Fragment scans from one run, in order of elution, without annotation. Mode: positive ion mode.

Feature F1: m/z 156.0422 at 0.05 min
72.938; 601
73.938; 25
74.097; 169
74.938; 51
90.948; 267
99.122; 25
108.959; 54
113.964; 793
114.967; 53
115.965; 157
130.063; 110
131.974; 505
132.959; 29
132.977; 79
133.975; 59
138.983; 27
156.042; 999

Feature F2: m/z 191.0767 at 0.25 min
62.983; 68
71.983; 8
134.019; 18
173.030; 242
174.014; 17
174.031; 11
174.998; 12
191.077; 999

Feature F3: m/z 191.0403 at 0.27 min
62.982; 65
134.019; 14
173.030; 211
174.014; 14
174.033; 6
174.998; 9
191.040; 999

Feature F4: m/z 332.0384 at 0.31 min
62.982; 63
96.922; 43
98.919; 36
143.032; 90
149.069; 30
162.050; 36
164.030; 55
164.919; 85
169.986; 72
191.040; 60
191.077; 40
211.071; 70
211.105; 248
211.996; 999
214.006; 67
287.121; 34
332.039; 139

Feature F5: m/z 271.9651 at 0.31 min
62.982; 54
80.949; 140
82.946; 73
96.922; 160
98.919; 58
214.006; 999
271.963; 81

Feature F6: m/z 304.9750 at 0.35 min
56.030; 44
80.949; 76
82.945; 104
101.947; 48
126.092; 55
135.003; 999
140.032; 70
143.032; 192
164.030; 68
164.920; 585
164.932; 95
178.947; 57
184.059; 425
184.980; 91
186.913; 128
204.914; 108
231.920; 56
246.868; 69

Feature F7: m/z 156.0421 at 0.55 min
56.965; 32
72.938; 571
74.097; 175
74.938; 69
90.948; 179
108.958; 47
110.072; 615
112.887; 28
113.964; 616
114.966; 48
115.964; 163
130.063; 93
130.982; 25
131.974; 390
132.958; 65
132.977; 49
133.974; 48
156.042; 999

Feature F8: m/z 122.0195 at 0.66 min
56.966; 8
60.987; 13
62.930; 9
78.997; 30
79.019; 28
80.946; 8
84.961; 8
88.024; 18
94.074; 13
95.050; 9
97.008; 240
99.004; 40
100.025; 14
104.009; 17
104.058; 39
116.967; 25
120.024; 15
122.019; 999

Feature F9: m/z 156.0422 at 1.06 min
72.938; 326
73.939; 28
74.097; 143
74.938; 42
78.076; 20
90.948; 138
96.969; 24
108.959; 23
110.072; 81
113.964; 464
114.966; 42
115.965; 72
130.063; 140
131.975; 283
132.977; 30
133.975; 45
151.821; 25
156.042; 999

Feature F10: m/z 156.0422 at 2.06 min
72.938; 569
73.938; 85
74.097; 154
74.938; 78
90.948; 218
96.097; 28
108.959; 85
110.072; 43
113.964; 763
114.967; 67
115.964; 189
130.063; 121
131.974; 539
132.959; 32
132.976; 59
133.975; 99
156.042; 999

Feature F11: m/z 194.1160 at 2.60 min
58.066; 138
84.960; 19
107.050; 24
135.044; 401
136.047; 16
194.117; 999

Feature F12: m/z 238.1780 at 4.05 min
62.890; 59
68.064; 62
95.933; 63
99.078; 61
105.961; 74
156.840; 75
195.102; 166
196.105; 144
238.178; 999

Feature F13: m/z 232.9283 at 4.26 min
51.989; 433
59.089; 409
84.960; 999
199.798; 578
217.157; 743
232.929; 556

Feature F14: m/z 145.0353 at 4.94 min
84.960; 75
97.008; 74
121.966; 122
122.020; 999
145.035; 32

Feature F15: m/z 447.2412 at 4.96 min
393.208; 123
411.220; 430
426.660; 122
429.232; 291
447.242; 999

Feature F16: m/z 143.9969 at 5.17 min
56.966; 66
79.019; 226
84.960; 504
88.024; 192
97.008; 94
102.971; 127
120.024; 64
120.981; 61
121.966; 172
122.020; 999
134.013; 37

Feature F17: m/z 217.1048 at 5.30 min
54.000; 53
77.106; 66
79.055; 72
80.949; 152
157.026; 149
185.963; 71
217.105; 999

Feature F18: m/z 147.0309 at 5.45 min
56.966; 36
64.928; 50
97.008; 61
122.020; 65
123.965; 258
124.015; 999
130.029; 76
142.026; 192
147.031; 44

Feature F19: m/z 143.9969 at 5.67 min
56.966; 90
62.930; 32
70.013; 56
79.019; 575
84.960; 734
88.024; 543
97.008; 85
97.029; 32
102.971; 190
120.024; 46
120.981; 103
121.966; 316
122.019; 999
134.013; 57

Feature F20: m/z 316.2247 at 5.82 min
62.058; 49
174.215; 75
275.059; 174
285.041; 64
293.069; 153
316.224; 999

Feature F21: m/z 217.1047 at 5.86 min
55.018; 55
80.949; 200
157.027; 151
171.081; 60
217.105; 999

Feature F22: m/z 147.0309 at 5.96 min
64.928; 72
91.055; 105
97.008; 42
105.070; 44
105.954; 39
119.049; 278
119.086; 32
122.019; 83
123.965; 397
124.015; 999
130.029; 69
142.025; 193
147.031; 71

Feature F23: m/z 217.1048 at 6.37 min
80.948; 138
157.027; 104
161.133; 49
217.105; 999

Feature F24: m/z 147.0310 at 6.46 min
56.966; 50
64.928; 134
97.008; 41
102.990; 42
105.070; 32
105.954; 40
122.020; 46
123.965; 792
124.015; 999
130.029; 96
142.026; 142

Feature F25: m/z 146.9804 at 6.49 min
64.928; 158
81.889; 31
88.953; 36
97.008; 68
102.990; 38
104.908; 40
105.070; 33
105.954; 76
119.086; 44
122.019; 45
123.965; 999
124.015; 977
130.029; 114
142.025; 173
146.980; 53

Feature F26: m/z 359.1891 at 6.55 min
52.057; 65
54.003; 61
56.966; 169
67.067; 70
68.885; 56
69.896; 71
146.998; 82
174.148; 73
320.254; 276
334.375; 79
341.178; 999
342.183; 186
359.189; 593

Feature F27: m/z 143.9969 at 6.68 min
56.966; 128
62.930; 152
70.013; 50
79.019; 751
84.960; 622
88.024; 598
97.008; 33
97.029; 47
99.045; 31
102.971; 125
103.956; 85
120.965; 83
120.981; 66
121.966; 999
122.020; 401
134.012; 40

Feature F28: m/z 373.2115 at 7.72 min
55.086; 55
66.965; 61
117.124; 60
126.866; 58
302.245; 116
373.211; 999

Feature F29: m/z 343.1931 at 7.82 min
56.966; 100
79.956; 38
168.931; 44
343.194; 999

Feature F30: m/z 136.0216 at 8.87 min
95.061; 58
109.077; 177
119.061; 46
136.022; 999

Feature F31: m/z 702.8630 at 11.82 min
64.995; 38
90.977; 392
139.017; 46
158.964; 422
214.034; 48
226.952; 999
326.020; 49
362.926; 119
373.955; 53
462.534; 58

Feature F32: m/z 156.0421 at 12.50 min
72.938; 681
73.938; 64
74.097; 146
74.938; 66
90.948; 270
108.958; 68
113.964; 999
114.967; 94
115.964; 158
130.063; 120
131.974; 625
132.959; 39
132.976; 68
133.975; 72
156.042; 856

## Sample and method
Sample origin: Rattus norvegicus
Instrument: Q Exactive
Study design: Male Sprague Dawley rats were fed a control diet or a prebiotic diet (galactooligosaccharides and polydextrose) and fecal and plasma metabolomes were profiled by untargeted LC-MS/MS. Some animals were also subjected to sleep deprivation or social defeat stress. Samples were taken over several time points, alongside environmental samples, blanks and standards.
Material: blood plasma
Method: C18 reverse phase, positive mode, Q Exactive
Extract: methanol-water methanol-water (4:1)
Strain: Sprague Dawley
Sleep: sleep deprivation
Time: time point 4
Latitude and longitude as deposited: 42.06 N, 87.67 W
Treatment: control diet
Study: ONR Primary - Stool and Plasma
